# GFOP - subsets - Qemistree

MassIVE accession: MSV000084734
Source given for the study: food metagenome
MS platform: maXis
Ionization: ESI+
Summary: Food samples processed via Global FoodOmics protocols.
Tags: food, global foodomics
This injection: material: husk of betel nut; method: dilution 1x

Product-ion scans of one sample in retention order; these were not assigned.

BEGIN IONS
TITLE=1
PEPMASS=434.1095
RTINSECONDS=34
123.0428 100
139.0384 35
405.0596 19
163.0386 18
127.0376 17
135.0436 17
245.0417 17
147.0425 17
247.0588 12
124.0463 11
165.0532 11
209.0289 8
393.0635 8
271.0595 8
291.0862 8
140.0411 7
201.0363 7
417.0634 7
287.0587 6
203.0351 6
207.0650 6
269.0493 5
END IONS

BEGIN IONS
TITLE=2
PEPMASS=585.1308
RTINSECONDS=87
123.0432 100
139.0374 20
124.0443 14
163.0352 12
283.0598 7
409.0512 7
247.0557 6
287.0569 6
271.0574 5
407.0381 5
569.0757 5
558.0186 4
409.0930 4
330.0451 4
END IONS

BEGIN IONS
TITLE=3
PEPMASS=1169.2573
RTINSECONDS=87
999.1990 100
709.1179 95
1000.2018 64
981.1848 63
247.0582 54
423.0693 47
847.1516 45
691.1063 43
667.1071 42
409.0888 42
421.0560 36
710.1213 36
569.0703 35
557.0704 33
829.1375 32
848.1524 30
587.0812 26
271.0596 25
531.0897 25
301.0685 25
982.1879 24
289.0694 22
END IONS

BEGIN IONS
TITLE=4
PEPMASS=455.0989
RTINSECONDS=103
139.0378 100
347.0437 15
123.0432 11
329.0324 10
365.0544 7
227.0213 7
197.0125 6
179.0039 6
209.0092 5
140.0414 5
147.0428 5
239.0232 5
END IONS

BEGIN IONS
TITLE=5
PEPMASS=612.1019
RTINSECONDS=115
301.0331 100
445.0526 92
463.0626 90
319.0450 83
423.0698 74
123.0433 71
289.0333 54
273.0388 51
271.0235 41
311.0177 39
293.0025 36
177.0177 32
143.0336 32
291.0490 31
425.0840 29
441.0837 28
283.0209 28
479.0270 27
259.0565 27
139.0365 25
355.0760 21
424.0707 20
END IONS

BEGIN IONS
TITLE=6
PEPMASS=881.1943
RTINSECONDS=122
559.0876 100
711.1333 46
541.0774 39
407.0400 31
437.0496 28
247.0594 28
409.0544 24
560.0915 20
571.0889 20
712.1395 19
693.1239 19
543.0912 17
419.0433 16
421.0573 16
423.0722 14
438.0547 13
123.0426 13
411.1150 12
451.0678 12
271.0636 11
289.0711 10
381.0635 10
END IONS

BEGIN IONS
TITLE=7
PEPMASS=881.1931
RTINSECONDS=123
559.0877 100
711.1343 61
407.0398 51
541.0757 43
437.0513 43
560.0920 34
571.0876 32
247.0581 32
409.0547 28
693.1248 27
712.1393 25
423.0706 21
261.0381 19
421.0562 19
419.0409 19
589.0977 18
543.0917 17
542.0803 15
381.0625 13
411.1076 13
531.0932 13
123.0433 13
END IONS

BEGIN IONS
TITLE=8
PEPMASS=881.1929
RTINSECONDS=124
559.0873 100
711.1358 64
407.0401 47
541.0768 45
437.0504 39
247.0591 32
560.0906 31
571.0858 29
409.0537 29
693.1249 25
712.1394 25
421.0531 25
419.0381 20
543.0896 19
423.0701 17
261.0380 16
123.0432 16
589.0994 15
393.0608 14
542.0791 14
561.0968 13
411.1074 12
END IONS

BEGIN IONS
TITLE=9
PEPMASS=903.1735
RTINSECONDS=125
903.1738 100
657.1212 57
658.1249 31
247.0585 31
751.1299 25
733.1141 18
777.1463 13
752.1245 10
581.0678 9
734.1243 8
778.1495 7
487.0663 7
711.1370 7
505.0755 7
325.0303 6
582.0724 6
615.1063 5
885.1577 5
429.0205 5
423.0674 5
431.0445 5
559.0912 5
END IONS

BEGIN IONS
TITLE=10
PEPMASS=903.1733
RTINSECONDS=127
903.1760 100
657.1215 69
751.1244 27
658.1229 20
733.1155 19
247.0556 17
752.1345 14
581.0709 11
777.1327 10
582.0786 10
487.0620 10
778.1483 9
711.1392 8
712.1395 7
505.0693 7
734.1187 6
713.1494 6
355.0721 6
615.1193 6
559.0917 5
573.0920 5
583.0860 5
END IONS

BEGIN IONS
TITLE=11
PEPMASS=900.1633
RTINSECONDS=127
657.1198 100
247.0587 65
751.1263 49
711.1277 31
733.1185 30
658.1276 28
559.0839 26
777.1440 21
615.1094 16
752.1246 15
581.0540 14
560.0921 14
778.1471 12
407.0377 12
409.0579 12
487.0642 11
505.0733 11
301.0721 10
555.0800 10
571.0859 10
713.1483 10
437.0518 10
END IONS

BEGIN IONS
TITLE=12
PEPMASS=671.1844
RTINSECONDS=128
381.1064 100
219.0756 70
382.1097 24
231.0771 7
353.1120 6
363.0969 5
220.0801 5
243.0712 5
END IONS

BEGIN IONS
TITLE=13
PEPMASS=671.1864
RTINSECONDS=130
381.1077 100
219.0758 70
382.1127 26
220.0799 8
243.0726 6
383.1140 6
163.0354 5
259.0723 4
END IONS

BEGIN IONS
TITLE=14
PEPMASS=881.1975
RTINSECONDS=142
589.0983 100
287.0544 39
590.1002 31
571.0858 28
559.0863 27
561.0990 18
543.0840 18
407.0388 17
711.1317 17
421.0519 16
423.0716 15
247.0619 14
572.0922 13
409.0574 13
439.0648 13
560.0914 12
693.1165 11
557.0767 11
709.1156 11
437.0487 11
541.0757 11
451.0676 10
END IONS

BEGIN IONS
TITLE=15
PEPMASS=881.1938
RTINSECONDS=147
589.0992 100
559.0883 55
590.0991 39
711.1313 38
247.0593 36
571.0834 35
123.0422 31
139.0390 28
409.0550 27
423.0721 26
407.0365 24
127.0366 24
287.0518 21
163.0368 21
421.0536 20
543.0950 19
541.0795 19
425.0888 18
451.0673 17
693.1250 17
301.0311 17
271.0599 16
END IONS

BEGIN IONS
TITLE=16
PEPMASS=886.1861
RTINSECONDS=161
601.1321 100
737.1497 51
289.0692 47
771.1248 37
602.1341 29
742.1544 26
139.0379 22
271.0571 19
742.6558 18
163.0367 18
247.0600 18
719.1385 18
135.0421 17
886.1927 17
127.0378 17
409.0953 16
311.0516 15
738.1509 14
567.0885 13
407.0765 13
599.1174 13
507.0602 11
END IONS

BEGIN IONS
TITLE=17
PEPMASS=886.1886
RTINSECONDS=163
601.1320 100
737.1482 40
289.0697 26
602.1344 22
719.1427 21
771.1184 21
139.0375 20
247.0595 17
742.6565 16
567.0934 15
449.0826 14
271.0590 12
163.0367 12
738.1520 11
742.1570 10
127.0372 10
261.0749 10
599.1184 10
135.0432 9
151.0361 9
123.0445 8
521.0896 8
END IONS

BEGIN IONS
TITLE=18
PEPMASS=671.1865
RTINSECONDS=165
219.0751 100
381.1073 94
671.1868 91
367.0916 71
339.0957 23
382.1128 22
368.0943 22
519.1411 21
220.0795 15
501.1258 9
259.0712 9
379.0973 9
261.0826 7
502.1338 7
520.1406 6
353.1095 6
369.0984 5
363.0899 4
349.0864 4
END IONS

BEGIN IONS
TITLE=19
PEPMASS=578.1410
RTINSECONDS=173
123.0428 100
163.0381 59
139.0374 58
247.0583 51
127.0379 50
287.0539 41
271.0582 37
409.0925 29
135.0429 27
245.0445 20
289.0683 19
259.0591 18
275.0547 17
407.0762 14
332.0614 13
291.0839 12
257.0427 12
151.0367 10
283.0602 10
248.0625 10
301.0687 10
165.0538 10
END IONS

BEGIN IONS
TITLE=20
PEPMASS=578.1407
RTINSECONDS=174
139.0373 100
123.0426 65
163.0374 35
247.0591 33
273.0747 31
127.0384 21
287.0540 19
135.0424 17
271.0582 17
409.0911 15
291.0839 13
147.0427 11
165.0526 10
259.0583 10
407.0761 10
275.0533 9
245.0433 9
289.0686 8
151.0371 8
283.0589 7
299.0545 6
207.0632 6
END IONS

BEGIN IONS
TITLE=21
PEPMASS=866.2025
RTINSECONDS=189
289.0690 100
247.0588 85
127.0377 79
163.0380 75
139.0378 71
271.0584 68
287.0539 54
409.0904 47
425.0877 45
863.1829 41
407.0780 41
864.1818 34
135.0424 31
411.0761 31
275.0516 30
301.0724 26
573.1026 26
577.1371 26
123.0424 25
559.0886 25
290.0739 25
427.1005 22
END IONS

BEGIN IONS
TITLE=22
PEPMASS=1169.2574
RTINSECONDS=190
289.0698 100
711.1349 85
559.0873 74
139.0376 50
247.0585 40
729.1453 35
271.0588 34
163.0376 30
135.0422 30
712.1364 29
151.0374 26
261.0740 24
560.0909 21
693.1229 19
290.0717 15
571.0881 15
123.0432 14
541.0762 14
730.1486 14
531.0947 14
589.0968 13
881.1937 13
END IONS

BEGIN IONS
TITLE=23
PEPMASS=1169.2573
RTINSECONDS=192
289.0689 100
711.1360 74
247.0588 55
139.0376 53
559.0854 47
271.0572 36
163.0373 35
135.0409 29
693.1260 27
729.1422 26
261.0752 26
712.1362 24
127.0375 21
123.0433 20
425.0815 20
287.0565 19
423.0719 19
541.0736 19
409.0912 19
560.0895 17
407.0764 16
577.1329 16
END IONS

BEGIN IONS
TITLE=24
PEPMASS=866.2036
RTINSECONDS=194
289.0694 100
247.0592 91
409.0904 71
139.0382 62
407.0755 61
163.0369 57
271.0590 56
127.0373 48
287.0536 48
425.0855 46
275.0537 46
245.0434 33
123.0433 33
301.0688 31
135.0421 24
577.1319 23
545.1071 22
410.0931 22
259.0591 21
437.0874 21
427.1016 21
291.0827 19
END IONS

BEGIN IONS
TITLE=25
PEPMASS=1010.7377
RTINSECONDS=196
289.0695 100
247.0597 80
127.0387 67
163.0374 61
577.1349 54
271.0597 53
409.0921 41
425.0871 31
407.0753 27
579.1467 26
301.0666 25
123.0436 22
259.0596 21
135.0432 20
451.1010 19
287.0539 19
290.0741 18
291.0873 18
578.1400 18
559.1257 16
410.0887 16
139.0367 16
END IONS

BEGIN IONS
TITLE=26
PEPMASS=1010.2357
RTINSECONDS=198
289.0693 100
247.0588 66
127.0380 65
271.0591 56
409.0893 50
163.0383 45
577.1311 45
139.0378 37
407.0767 31
579.1478 29
425.0849 26
245.0422 24
287.0552 20
123.0434 19
290.0724 17
301.0699 17
427.0987 16
559.1256 16
451.1021 15
275.0546 14
135.0431 14
578.1392 14
END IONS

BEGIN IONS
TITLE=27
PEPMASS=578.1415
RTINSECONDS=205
139.0375 100
123.0424 34
163.0375 22
247.0589 16
287.0538 15
127.0372 15
273.0761 13
291.0849 10
147.0420 10
409.0918 9
271.0606 9
165.0540 9
135.0433 7
140.0413 5
207.0653 5
275.0517 5
259.0594 5
151.0386 4
299.0505 4
END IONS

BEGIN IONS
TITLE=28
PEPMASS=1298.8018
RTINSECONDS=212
289.0690 100
577.1335 76
247.0589 59
425.0869 36
579.1490 35
409.0906 35
127.0382 34
271.0595 34
407.0752 34
163.0382 31
287.0545 27
139.0388 26
291.0848 24
578.1356 22
427.1012 20
559.1192 18
451.1038 18
135.0416 17
123.0420 15
245.0448 15
437.0870 15
301.0702 14
END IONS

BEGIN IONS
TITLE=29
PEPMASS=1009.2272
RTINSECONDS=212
289.0697 100
247.0598 68
127.0380 54
163.0383 44
409.0933 41
139.0387 35
425.0840 34
287.0531 33
271.0609 30
577.1298 24
579.1475 22
559.1229 21
407.0757 21
291.0856 20
123.0421 18
451.1029 16
397.0871 16
427.0988 16
578.1368 14
301.0698 13
437.0853 12
410.0971 12
END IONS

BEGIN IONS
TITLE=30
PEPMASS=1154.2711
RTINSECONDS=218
289.0696 100
577.1342 70
425.0871 57
247.0575 56
271.0587 44
287.0538 41
409.0903 41
407.0742 38
127.0382 37
163.0376 33
579.1511 30
139.0384 24
437.0853 22
427.1011 20
559.1241 19
290.0718 18
291.0846 18
275.0525 17
245.0428 17
451.1036 16
301.0690 16
575.1190 15
END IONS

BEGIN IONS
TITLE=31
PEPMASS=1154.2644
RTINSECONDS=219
289.0690 100
577.1324 69
247.0574 61
425.0878 50
409.0918 47
271.0582 43
127.0374 42
287.0537 38
407.0746 38
163.0372 31
579.1505 30
139.0385 29
578.1365 26
437.0873 24
559.1207 22
275.0538 18
301.0709 18
135.0429 17
151.0368 17
427.0984 17
290.0747 17
451.1005 16
END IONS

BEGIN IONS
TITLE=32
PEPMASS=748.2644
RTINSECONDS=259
191.0688 100
209.0788 54
181.0485 44
167.0691 33
263.0900 28
417.1530 24
385.1242 18
223.0426 18
177.0520 14
192.0728 12
149.0575 11
181.0840 10
357.1325 9
325.1042 8
235.0948 8
418.1585 8
267.1021 7
210.0824 7
233.0809 6
386.1319 6
399.1461 5
161.0568 5
END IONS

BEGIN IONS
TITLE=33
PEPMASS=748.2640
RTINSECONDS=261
191.0695 100
181.0483 50
209.0800 46
417.1527 33
167.0691 32
263.0900 22
385.1271 18
177.0536 15
235.0942 13
181.0861 12
192.0712 12
149.0587 12
223.0417 11
357.1325 11
418.1575 10
325.1100 9
210.0843 9
195.0639 7
233.0801 7
386.1295 7
182.0521 7
219.1007 6
END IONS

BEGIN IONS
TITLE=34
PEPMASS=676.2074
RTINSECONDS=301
345.0954 100
209.0787 87
177.0540 31
149.0580 31
313.0705 28
181.0837 24
210.0828 20
346.1001 20
317.0988 17
191.0680 11
285.0713 10
153.0894 8
167.0310 7
192.0776 6
153.0518 5
270.0513 5
347.1074 5
537.1733 5
207.0619 5
178.0553 5
303.0870 4
314.0719 4
END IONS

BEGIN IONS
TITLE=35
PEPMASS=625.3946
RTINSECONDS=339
622.0294 100
623.0317 24
540.0052 12
477.9888 4
END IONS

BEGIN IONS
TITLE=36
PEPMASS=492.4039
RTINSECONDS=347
492.4052 100
474.3950 23
475.3945 8
313.0709 2
END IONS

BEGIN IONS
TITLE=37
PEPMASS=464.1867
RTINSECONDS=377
407.1721 100
105.0327 87
224.1054 57
385.1894 33
423.1389 20
408.1752 20
464.1873 19
441.1494 14
264.1404 11
274.0821 10
434.1767 9
225.1102 8
117.0697 7
442.1529 7
298.0750 6
134.0927 6
106.0357 6
212.0690 6
434.6831 5
221.0787 5
300.0877 5
386.1985 4
END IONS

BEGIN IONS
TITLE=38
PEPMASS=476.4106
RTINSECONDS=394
476.4102 100
458.4015 16
459.3989 5
432.3853 3
END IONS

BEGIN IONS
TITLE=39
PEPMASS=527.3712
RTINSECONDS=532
527.3698 100
525.3563 23
355.2253 7
123.0428 4
END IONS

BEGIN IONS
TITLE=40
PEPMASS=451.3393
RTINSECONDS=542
451.3390 100
449.3552 3
415.3200 2
END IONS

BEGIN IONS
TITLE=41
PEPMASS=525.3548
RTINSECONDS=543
525.3561 100
523.3606 24
403.3125 3
END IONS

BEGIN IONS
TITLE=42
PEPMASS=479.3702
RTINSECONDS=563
479.3715 100
321.3166 3
339.3251 3
105.0342 2
END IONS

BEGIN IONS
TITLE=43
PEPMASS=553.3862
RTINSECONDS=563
553.3878 100
550.6250 44
551.6335 20
551.3882 13
204.1114 6
371.2535 4
313.2734 3
239.1241 3
END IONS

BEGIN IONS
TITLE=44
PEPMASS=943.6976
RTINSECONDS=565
483.3445 100
484.3477 37
479.3709 18
480.3741 10
485.3512 6
END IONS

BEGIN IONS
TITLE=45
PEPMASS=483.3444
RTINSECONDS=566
483.3435 100
480.3742 91
481.3766 29
105.0325 7
END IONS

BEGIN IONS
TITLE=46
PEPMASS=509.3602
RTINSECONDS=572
507.3446 100
509.3595 65
466.3370 4
END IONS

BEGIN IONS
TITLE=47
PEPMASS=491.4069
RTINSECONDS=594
491.4070 100
105.0328 14
123.0430 7
349.3497 5
109.0993 3
83.0852 2
367.3569 2
123.1161 2
149.1309 1
95.0828 1
265.2542 1
121.1005 1
489.3951 1
END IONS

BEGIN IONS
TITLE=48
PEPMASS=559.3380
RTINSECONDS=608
559.3387 100
177.0534 50
145.0272 12
178.0554 5
437.3011 3
END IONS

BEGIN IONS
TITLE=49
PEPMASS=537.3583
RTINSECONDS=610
415.3220 100
293.2831 98
105.0325 66
123.0427 66
416.3239 41
282.2773 21
294.2867 19
81.0686 10
111.0825 10
106.0353 8
135.1155 7
281.2966 7
417.3244 6
283.2770 6
95.0847 6
109.1025 6
79.0551 5
535.4259 4
124.0462 4
END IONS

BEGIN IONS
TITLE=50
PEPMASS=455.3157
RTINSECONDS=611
193.1204 100
105.0325 81
333.2772 68
123.0425 26
371.2567 22
455.3183 17
334.2812 16
194.1255 15
151.0728 11
271.1684 10
109.0632 10
249.2193 10
85.0651 6
205.1556 5
372.2572 5
106.0357 4
207.1362 4
END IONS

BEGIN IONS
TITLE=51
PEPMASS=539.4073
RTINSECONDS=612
539.4064 100
282.2766 11
299.3060 2
125.0804 2
END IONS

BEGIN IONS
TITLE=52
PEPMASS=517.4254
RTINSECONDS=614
105.0326 100
123.0432 41
377.3778 25
106.0365 12
149.1311 10
395.3890 10
95.0851 9
237.2207 9
121.0991 8
359.3648 8
378.3810 7
135.1150 7
137.1311 7
109.1004 6
123.1154 6
81.0692 5
107.0840 5
177.1592 5
97.1000 5
111.1154 4
END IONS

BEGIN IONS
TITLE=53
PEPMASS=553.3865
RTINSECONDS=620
553.3853 100
550.6266 22
551.6339 14
282.2785 2
296.2581 1
551.4241 1
431.3482 1
551.3533 1
END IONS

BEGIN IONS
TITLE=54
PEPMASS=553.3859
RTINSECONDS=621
553.3865 100
550.6291 17
551.6309 9
280.2592 1
282.2793 1
431.3613 1
550.4563 1
END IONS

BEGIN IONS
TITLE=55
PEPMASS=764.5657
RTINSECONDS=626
764.5658 100
END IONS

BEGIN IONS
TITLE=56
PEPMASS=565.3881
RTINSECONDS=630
105.0325 100
321.3139 22
123.0432 11
106.0363 9
322.3196 4
237.2198 4
END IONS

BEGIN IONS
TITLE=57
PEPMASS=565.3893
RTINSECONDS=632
105.0328 100
262.2521 29
282.2780 25
310.3095 21
321.3163 18
123.0433 17
106.0358 12
565.3865 10
263.2548 6
97.1018 6
280.2601 6
299.3030 5
121.0993 5
562.4612 5
281.2926 5
250.2549 5
311.3125 4
283.2843 4
END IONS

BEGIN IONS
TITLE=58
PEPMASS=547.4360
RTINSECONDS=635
177.0535 100
105.0322 64
145.0270 29
123.0433 25
321.3127 20
298.3449 16
545.4050 14
178.0569 14
135.1172 9
END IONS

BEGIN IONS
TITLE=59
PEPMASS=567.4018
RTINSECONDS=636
567.4015 100
282.2770 12
310.3116 7
321.3148 4
299.3054 4
443.3443 4
105.0332 4
281.2974 3
327.3374 3
565.6149 2
311.3158 2
565.5809 2
283.2810 2
444.3678 2
END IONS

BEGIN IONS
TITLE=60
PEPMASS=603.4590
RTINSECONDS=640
603.4598 100
601.3848 13
601.5259 8
433.3649 5
319.2249 2
434.3706 2
285.2425 1
111.0441 1
165.0895 1
END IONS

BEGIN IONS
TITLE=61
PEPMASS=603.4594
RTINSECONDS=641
603.4606 100
601.3848 23
601.5300 20
319.2241 6
601.4700 4
375.2522 3
181.1245 3
165.0909 2
285.2428 2
320.2293 2
END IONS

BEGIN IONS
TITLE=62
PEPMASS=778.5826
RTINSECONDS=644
778.5815 100
184.0734 1
775.5306 1
776.5223 1
END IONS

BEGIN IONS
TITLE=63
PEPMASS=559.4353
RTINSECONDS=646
105.0328 100
349.3452 26
123.0435 21
350.3468 8
367.3573 7
79.0540 7
106.0356 6
121.0986 6
109.1001 6
331.3307 6
97.1007 6
123.1159 6
237.2198 6
81.0712 5
149.1283 5
118.0855 4
471.3772 4
135.1151 4
END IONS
